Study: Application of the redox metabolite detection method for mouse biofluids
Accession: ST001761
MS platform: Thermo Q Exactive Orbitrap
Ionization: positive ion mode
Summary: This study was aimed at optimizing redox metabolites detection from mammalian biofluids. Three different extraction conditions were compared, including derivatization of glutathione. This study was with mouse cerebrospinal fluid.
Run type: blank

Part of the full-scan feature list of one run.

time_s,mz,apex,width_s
891,374.856,2.3e4,147
891,448.349,2.1e4,51
891,414.849,1.9e4,39
891,220.199,1.8e4,53
891,125.060,1.8e4,17
891,375.925,1.7e4,38
891,193.159,1.7e4,95
891,359.921,1.6e4,20
891,155.990,1.6e4,12
891,169.170,1.4e4,11
891,438.378,1.3e4,35
891,257.932,1.2e4,17
891,298.922,1.1e4,11
892,137.071,1.5e4,23
892,146.081,1.4e4,15
892,140.118,1.2e4,11
894,181.159,2.1e4,98
894,187.945,1.8e4,74
894,302.868,1.8e4,20
894,180.940,1.3e4,33
894,446.120,1.2e4,17
895,174.112,1.9e4,18
895,111.055,1.7e4,45
895,201.112,1.6e4,9
895,143.070,1.3e4,8
895,211.133,1.3e4,12
897,178.123,2.3e4,32
897,171.959,2.3e4,132
897,409.183,1.4e4,14
897,111.080,1.4e4,11
898,199.133,1.6e4,61
898,237.001,1.6e4,18
898,270.279,1.3e4,18
900,252.159,2.2e4,23
900,187.096,2.2e4,109
900,288.195,1.9e4,122
900,157.028,1.7e4,26
900,175.132,1.6e4,20
900,146.925,1.5e4,23
900,448.290,1.4e4,14
900,161.132,1.2e4,12
900,335.906,1.2e4,15
900,145.133,1.1e4,17
900,422.337,1.0e4,11
901,250.051,1.8e4,91
901,366.874,1.8e4,30
901,576.409,1.7e4,41
901,371.101,1.6e4,11
903,168.138,2.2e4,105
903,247.226,1.9e4,60
903,197.117,1.6e4,47
903,337.939,1.4e4,23
903,390.877,1.2e4,24
904,177.123,1.2e4,15
906,183.149,2.1e4,9
906,532.384,1.8e4,9
906,148.025,1.6e4,27
906,360.864,1.4e4,14
907,280.175,1.9e4,14
907,173.165,1.8e4,69
907,117.102,1.8e4,41
907,234.134,1.8e4,62
907,180.940,1.6e4,27
907,283.224,1.6e4,12
907,194.154,1.5e4,18
907,352.936,1.5e4,9
907,153.131,1.4e4,14
907,211.096,1.3e4,20
907,521.380,1.3e4,15
909,167.081,1.8e4,35
909,412.850,1.6e4,21
909,121.040,1.6e4,38
909,220.133,1.5e4,15
909,166.144,1.3e4,9
909,137.132,1.2e4,9
909,465.143,1.2e4,14
909,373.945,1.1e4,15
910,557.245,2.3e4,73
910,166.107,1.9e4,98
910,152.071,1.7e4,44
910,99.055,1.3e4,11
912,403.305,2.3e4,199
912,165.068,1.8e4,15
912,173.081,1.8e4,12
912,129.957,1.8e4,62
912,198.112,1.8e4,44
912,314.146,1.7e4,36
912,335.944,1.7e4,51
912,833.239,1.6e4,21
913,137.096,2.2e4,111
913,126.091,2.2e4,198
913,201.148,1.6e4,18
913,154.123,1.4e4,27
913,244.190,1.3e4,14
915,293.174,1.6e4,100
916,227.200,2.1e4,91
916,326.146,2.1e4,140
916,340.267,1.7e4,47
916,159.100,1.6e4,14
916,317.149,1.6e4,17
916,275.978,1.5e4,18
916,261.120,1.5e4,17
916,376.899,1.5e4,11
916,205.143,1.3e4,24
916,342.861,1.0e4,6
918,155.982,1.9e4,45
918,78.956,1.8e4,18
918,221.117,1.6e4,12
918,179.091,1.6e4,24
918,284.294,1.5e4,20
918,251.164,1.4e4,81
919,322.294,1.8e4,23
919,159.157,1.7e4,15
919,224.185,1.6e4,17
919,211.200,1.5e4,24
919,236.172,1.3e4,18
921,116.002,2.2e4,149
921,164.107,2.1e4,54
921,149.096,1.5e4,21
921,118.123,1.5e4,14
921,170.154,1.5e4,24
921,137.132,1.3e4,18
921,300.897,1.3e4,17
921,180.964,1.2e4,14
922,557.245,1.9e4,36
922,343.895,1.6e4,57
922,352.971,1.5e4,15
922,402.882,1.5e4,12
922,465.376,1.3e4,12
924,370.981,1.7e4,62
924,209.190,1.4e4,15
924,277.957,1.1e4,8
925,223.169,1.6e4,20
927,414.848,1.8e4,14
927,613.181,1.6e4,21
927,136.112,1.5e4,15
928,133.065,1.8e4,12
928,96.081,1.8e4,27
928,111.080,1.3e4,17
930,435.300,1.8e4,18
930,156.149,1.6e4,18
930,382.876,1.4e4,11
931,167.143,2.0e4,14
931,244.190,1.5e4,9
931,211.133,1.5e4,15
931,204.087,1.4e4,26
933,261.946,2.2e4,42
933,118.050,1.7e4,41
933,220.199,1.7e4,32
933,108.081,1.5e4,15
934,155.982,1.6e4,14
934,152.071,1.4e4,17
934,177.976,1.4e4,24
934,297.925,1.4e4,26
934,225.148,1.3e4,15
934,350.326,1.2e4,11
936,156.102,2.0e4,201
936,118.065,1.9e4,38
936,198.112,1.6e4,29
936,833.239,1.6e4,15
936,624.234,1.5e4,15
936,157.028,1.5e4,14
936,179.128,1.3e4,18
936,212.164,1.3e4,11
936,298.922,1.3e4,14
936,241.216,1.1e4,12
936,107.085,1.0e4,11
937,166.046,1.8e4,39
937,121.065,1.5e4,12
937,409.182,1.5e4,9
937,215.973,1.5e4,11
937,576.409,1.1e4,21
939,117.102,2.1e4,30
939,284.294,1.6e4,36
939,238.180,1.6e4,15
939,179.143,1.5e4,12
939,270.278,1.4e4,14
939,359.921,1.3e4,27
939,202.917,1.3e4,14
939,84.044,1.2e4,11
940,175.131,1.7e4,26
940,453.876,1.2e4,26
942,125.107,1.5e4,53
942,277.957,1.5e4,12
942,400.349,1.2e4,35
942,146.081,1.2e4,12
943,91.054,1.9e4,190
943,125.060,1.9e4,60
943,256.933,1.6e4,24
943,173.081,1.5e4,21
943,279.180,1.3e4,18
943,199.096,1.3e4,20
945,166.064,2.0e4,106
945,121.040,1.9e4,17
945,220.133,1.8e4,12
945,148.025,1.4e4,35
945,342.169,1.2e4,15
946,144.102,1.6e4,56
946,137.132,1.5e4,12
946,136.112,1.4e4,15
